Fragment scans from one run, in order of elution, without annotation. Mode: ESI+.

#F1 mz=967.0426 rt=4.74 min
136.0770  20
169.1362  15
197.1320  24
199.1109  26
217.1368  28
227.1068  72
235.1498  31
245.1317  19
249.1300  27
263.1424  20
296.2014  28
308.2015  18
326.1781  43
340.1671  24
342.1881  30
360.2001  15
409.2533  19
455.2751  32
475.2310  85
476.2336  19
537.3117  16
583.3337  100
584.3369  25
620.3508  16
638.3610  27
887.9837  15
888.4835  25
908.5051  15

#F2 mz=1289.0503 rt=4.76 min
199.1112  6
227.1066  33
249.1332  6
296.2041  5
298.1808  4
326.1775  32
327.1810  5
342.1877  8
455.2731  13
456.2760  4
472.3039  6
475.2309  100
476.2349  21
477.2331  7
555.3424  5
583.3348  51
584.3391  16
603.2930  7
638.3656  9
682.4058  5
887.9817  9
888.4854  10
888.9899  5
1032.6296  12
1033.6294  7
1057.5605  22
1058.5619  14
1059.5632  5

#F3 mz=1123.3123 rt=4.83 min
147.0790  8
245.1330  5
260.1654  8
296.2024  5
340.1681  10
342.1883  9
365.2257  5
409.2527  5
453.2544  5
455.2746  13
504.2919  6
601.3463  100
602.3491  34
603.3525  7
638.3646  10
700.4172  8
867.9800  5
868.4839  6
871.4899  5
933.5613  5
1032.6304  18
1033.6328  9

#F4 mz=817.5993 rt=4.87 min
159.1223  5
245.1603  5
271.1722  5
335.2447  14
337.2598  16
341.2512  10
353.2542  52
354.2592  16
355.2708  100
356.2733  21
359.2658  12
371.2658  21
372.2707  8
373.2807  71
374.2851  20
389.2763  19
390.2795  6
391.2917  6

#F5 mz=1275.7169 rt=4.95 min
227.1062  38
249.1309  8
296.2003  8
308.2015  11
326.1781  32
340.1690  13
342.1873  11
409.2515  9
453.2557  7
455.2738  16
472.3034  7
475.2313  100
476.2336  21
477.2335  8
537.3141  8
583.3351  63
584.3397  21
603.2940  8
638.3610  26
639.3629  9
867.9812  8
868.4805  11
871.4991  13
933.5609  8
1032.6289  21
1033.6294  13
1057.5596  36
1058.5647  19

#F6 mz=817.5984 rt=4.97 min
159.1214  6
319.2474  4
337.2608  14
338.2650  6
355.2704  100
356.2733  27
373.2818  78
374.2842  23
391.2919  24
392.2949  6

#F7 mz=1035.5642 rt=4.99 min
120.0819  29
159.1189  10
187.1108  16
212.1441  12
226.1208  12
231.1752  17
295.1474  14
295.1786  11
296.1641  20
323.1760  43
367.2404  11
382.2148  12
392.2018  55
393.2028  18
394.2135  15
395.2360  25
410.2114  49
481.2867  12
491.2717  41
509.2862  19
526.2820  21
543.3221  12
640.3800  100
641.3825  35
673.3430  13
873.1325  12
922.4825  23
942.8523  11

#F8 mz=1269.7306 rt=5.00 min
199.1113  9
227.1076  40
326.1775  40
327.1807  8
340.1678  20
342.1877  10
365.2273  8
395.2709  9
409.2523  11
453.2500  7
455.2749  14
457.2739  100
458.2766  24
537.3117  11
583.3359  62
584.3386  19
585.3397  12
638.3630  29
639.3627  7
682.4056  10
867.9838  11
868.4858  9
871.4873  11
933.5608  8
1032.6232  27
1033.6372  10
1039.6008  36
1040.6024  20

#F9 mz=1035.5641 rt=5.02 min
120.0827  23
159.1142  16
187.1105  17
226.1229  16
278.1523  12
295.1496  18
296.1647  11
313.1570  13
323.1767  41
382.2158  14
392.2010  68
393.2011  14
395.2368  18
410.2107  49
463.2739  12
491.2701  36
492.2727  11
509.2771  10
526.2798  18
527.2837  10
543.3214  14
622.3663  10
640.3769  100
641.3842  38
673.3507  18
809.3903  11
922.4797  12
942.8423  13

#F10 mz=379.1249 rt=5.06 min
107.0499  8
141.0177  6
147.0464  8
153.0197  8
165.0204  100
166.0246  5
183.0298  14
273.0811  14
285.0807  15

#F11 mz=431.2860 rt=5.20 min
107.0871  1
119.0867  1
145.1028  3
147.1198  3
159.1204  3
160.1242  1
161.1328  1
199.1515  2
213.1684  3
227.1847  1
245.1577  2
247.1741  2
255.2137  1
337.2592  1
355.2704  27
356.2738  10
357.2789  2
373.2822  1
374.2817  1
393.2205  2
411.2294  11
412.2325  3
429.2397  11
431.2855  100

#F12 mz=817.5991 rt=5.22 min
355.2704  100
356.2738  27
373.2814  60
374.2849  17

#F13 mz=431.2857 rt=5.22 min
133.1026  3
145.1040  3
147.1183  4
159.1188  4
199.1525  3
213.1679  3
227.1841  4
245.1584  4
247.1755  3
254.2092  3
355.2706  50
356.2737  22
357.2761  5
393.2176  3
411.2295  21
412.2315  7
429.2400  20
431.2856  100

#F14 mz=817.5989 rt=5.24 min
355.2704  100
356.2739  27
373.2815  50
374.2843  14

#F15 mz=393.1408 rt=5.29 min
179.0367  100
180.0404  15
299.0978  11
355.2704  6

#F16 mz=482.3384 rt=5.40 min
75.0278  8
92.0544  6
107.0880  8
133.1042  7
135.1182  10
145.1062  7
147.1193  7
157.1021  6
159.1187  12
174.0947  12
187.1507  6
199.1510  13
209.1367  16
211.1516  12
213.1674  19
227.1481  23
227.1844  15
241.2011  9
295.2449  9
319.2503  29
320.2516  8
337.2587  53
338.2649  23
380.3026  10
428.3066  100
429.3112  30
430.2997  11
446.3123  7

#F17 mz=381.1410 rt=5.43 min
107.0503  81
139.0403  21
163.0415  34
165.0213  10
169.0525  11
181.0531  100
182.0572  10
193.0534  9
269.0768  5
287.0973  18

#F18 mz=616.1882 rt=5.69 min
555.1786  2
557.1739  32
558.1765  13
559.1756  3
614.1909  6
616.1873  100

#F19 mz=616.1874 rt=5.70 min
498.1619  1
555.1765  2
557.1727  36
558.1746  12
559.1810  3
614.1931  6
616.1871  100

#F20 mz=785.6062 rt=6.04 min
221.1585  7
247.1729  5
337.2577  11
338.2575  4
339.2755  7
355.2697  28
356.2745  14
357.2855  100
358.2842  24
373.2839  16
374.2815  12
393.2683  7
437.2017  7

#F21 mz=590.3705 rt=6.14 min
76.0217  7
116.0157  6
130.0528  10
144.0143  4
162.0254  50
179.0504  100
180.0536  8
181.0466  6
233.0617  37
240.2717  5
245.0652  8
271.0682  5
273.0593  4
285.0789  4
291.0704  5
308.0967  88
309.1006  13
310.0960  5

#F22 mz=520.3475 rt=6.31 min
86.0973  6
104.1090  23
124.9984  5
184.0765  100
185.0819  6
502.3256  5
518.3575  6
520.3480  16

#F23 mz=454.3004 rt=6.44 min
239.2424  4
282.2851  16
313.2792  100
314.2832  18

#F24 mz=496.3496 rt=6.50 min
104.1086  18
125.0019  8
184.0766  100
185.0768  5
258.1136  4
475.2087  4
496.3509  17

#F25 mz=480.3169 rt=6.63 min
98.9830  5
135.1163  4
308.3009  20
309.3051  5
339.2952  100
340.2986  27

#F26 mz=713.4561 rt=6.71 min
713.4557  100

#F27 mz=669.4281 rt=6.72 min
669.4293  100

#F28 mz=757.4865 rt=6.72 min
133.0866  1
757.4844  100

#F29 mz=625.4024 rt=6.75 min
477.9979  4
540.0132  13
558.0246  5
622.0388  100
623.0413  23
625.4026  13

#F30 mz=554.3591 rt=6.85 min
126.0228  9
135.1198  5
137.1342  4
151.0772  100
152.0805  8
175.1131  7
191.1099  20
205.1261  12
429.3427  6

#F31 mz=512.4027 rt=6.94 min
102.0934  18
123.1183  18
124.1200  5
255.2345  37
312.2964  100
313.2966  30
338.3132  11
415.2566  6
431.2296  11
433.2662  5
449.2406  8
451.2834  11
512.4011  21

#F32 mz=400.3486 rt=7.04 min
85.0299  100
85.0984  4
86.0337  6
144.1033  16
149.0994  5
239.2413  9
257.2507  4
283.2666  41
284.2700  11
339.2255  14
341.2727  29
357.2360  4
400.3492  96

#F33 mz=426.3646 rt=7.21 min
85.0295  65
144.1017  11
149.0987  26
151.0840  5
255.1594  5
265.2580  6
303.1887  35
309.2876  8
311.2243  4
317.1858  4
323.1952  6
335.1924  6
339.2333  4
357.2400  5
367.2872  12
426.3654  100

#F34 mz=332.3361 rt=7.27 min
91.0562  39
92.0598  10
119.0844  12
133.1028  5
212.2406  6
240.2727  100
241.2757  6
332.3370  59

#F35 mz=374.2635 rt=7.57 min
95.0869  10
112.0291  19
121.0340  4
123.1178  5
131.0025  36
149.0137  44
167.0236  22
197.1241  6
206.1274  6
223.0524  7
263.2394  7
319.1982  16
337.2092  100
338.2129  20
355.2193  12

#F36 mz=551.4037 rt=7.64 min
95.0867  4
131.0028  12
149.0141  17
167.0244  11
197.1225  34
206.1268  31
243.1461  18
263.2401  10
319.1995  11
337.2096  73
337.2810  6
338.2133  14
355.2209  11
374.2634  100
374.7657  54
375.2669  12
393.2366  9

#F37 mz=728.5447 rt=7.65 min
197.1223  6
206.1271  6
243.1462  5
337.2104  7
374.2635  76
374.7651  38
375.2666  11
377.2721  100
378.2754  16

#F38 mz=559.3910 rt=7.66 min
109.1021  5
149.1328  5
245.2298  9
263.2417  18
264.2445  4
333.1639  9
334.1757  5
335.1725  100
336.1748  23
337.2762  9
351.1654  7
353.1830  13
409.2087  15
410.2113  4
411.2047  5

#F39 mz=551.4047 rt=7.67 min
95.0867  5
131.0027  21
149.0138  30
167.0246  13
197.1223  34
206.1266  35
223.0521  5
243.1475  22
263.2412  11
319.1998  18
320.2036  5
337.2096  100
337.2770  5
338.2124  18
355.2198  13
356.2245  4
374.2635  98
374.7651  53
375.2632  16
393.2378  8

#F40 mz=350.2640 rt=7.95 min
112.0293  20
121.0333  5
131.0032  32
149.0122  39
167.0243  11
223.0518  27
231.1503  7
239.2438  6
295.2005  15
313.2091  35
314.2120  7
331.2220  100
332.2195  12
335.2163  6

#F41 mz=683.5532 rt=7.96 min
350.2633  18
350.7648  7
353.2718  100
354.2753  21

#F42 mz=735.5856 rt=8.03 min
244.1541  10
376.2796  20
376.7817  9
379.2873  100
380.2907  23

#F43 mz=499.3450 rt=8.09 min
140.0687  17
337.2112  5
481.3398  4
497.3291  4
499.3460  100

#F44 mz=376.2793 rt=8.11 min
95.0865  4
109.1027  6
112.0287  12
131.0023  14
149.0143  16
149.1318  5
167.0242  7
207.1305  4
223.0500  16
244.1519  6
247.2455  4
265.2547  7
321.2135  15
322.2149  6
335.1754  7
339.2246  100
340.2278  23
357.2363  41
358.2402  11

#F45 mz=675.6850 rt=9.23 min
97.1030  6
125.0965  5
125.1347  4
128.1079  5
142.1226  4
177.1668  4
198.1866  4
240.2350  5
282.2824  5
303.3077  15
304.3130  5
321.3149  28
338.3437  100
339.3459  33
340.3571  4

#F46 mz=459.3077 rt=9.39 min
147.1200  7
159.0195  5
235.0538  53
236.0569  7
291.1170  77
292.1222  18
347.1816  100
348.1855  16
403.2457  9

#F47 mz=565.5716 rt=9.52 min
281.2965  15
282.2822  81
283.2840  20
299.3075  26
300.3118  10
309.3276  16
310.3130  100
311.3152  31
327.3379  26
565.5715  10

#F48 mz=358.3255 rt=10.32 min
161.0966  7
203.1443  12
205.1568  5
217.1602  5
219.1744  100
220.1788  18
273.2220  12
343.3001  15

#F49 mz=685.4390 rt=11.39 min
190.9032  4
685.4407  100

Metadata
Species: Mus musculus
Instrument: impact
Study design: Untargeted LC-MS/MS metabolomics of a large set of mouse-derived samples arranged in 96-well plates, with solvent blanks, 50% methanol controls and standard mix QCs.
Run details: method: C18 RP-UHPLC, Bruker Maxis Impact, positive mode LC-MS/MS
